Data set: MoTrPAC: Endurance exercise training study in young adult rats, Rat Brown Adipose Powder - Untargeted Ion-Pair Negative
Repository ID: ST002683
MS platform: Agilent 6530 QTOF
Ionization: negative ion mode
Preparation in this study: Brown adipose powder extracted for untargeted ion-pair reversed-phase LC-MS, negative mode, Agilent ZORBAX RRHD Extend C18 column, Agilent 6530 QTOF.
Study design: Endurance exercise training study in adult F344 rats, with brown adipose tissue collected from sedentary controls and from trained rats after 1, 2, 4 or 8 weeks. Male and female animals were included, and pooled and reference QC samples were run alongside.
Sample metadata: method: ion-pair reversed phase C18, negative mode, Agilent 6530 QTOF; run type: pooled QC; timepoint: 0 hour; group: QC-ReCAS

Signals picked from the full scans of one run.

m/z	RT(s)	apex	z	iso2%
577.943	116	2.2e3	-	-
368.154	116	2.0e3	-	-
554.975	116	1.9e3	-	-
465.982	116	1.9e3	-	-
505.001	117	3.6e3	-	-
364.000	117	3.1e3	-	-
450.922	117	3.1e3	-	-
446.003	117	2.8e3	-	-
652.929	117	2.3e3	-	-
559.963	117	2.3e3	-	-
457.994	117	1.9e3	-	-
659.944	117	1.8e3	-	-
516.954	118	5.0e3	1	46
514.953	118	2.0e3	-	-
522.970	118	2.0e3	-	-
596.948	118	1.9e3	-	-
510.935	119	4.4e3	-	-
656.951	119	3.9e3	-	-
340.994	119	3.5e3	-	-
481.983	119	3.4e3	-	-
552.887	119	2.7e3	-	-
452.924	119	2.0e3	-	-
698.933	119	1.9e3	-	-
798.953	119	1.8e3	-	-
439.983	119	1.8e3	-	-
636.974	119	1.8e3	-	-
316.979	120	8.1e3	1	-
218.007	120	3.5e3	-	-
478.992	120	3.3e3	-	-
374.927	120	2.8e3	-	-
464.014	120	2.8e3	-	-
732.935	120	2.7e3	-	-
463.974	120	2.7e3	-	-
352.947	120	2.4e3	-	-
528.006	120	2.3e3	-	-
634.887	120	2.1e3	-	-
454.903	120	2.1e3	-	-
495.938	120	1.9e3	-	-
545.015	121	6.5e3	-	-
498.983	121	5.9e3	-	-
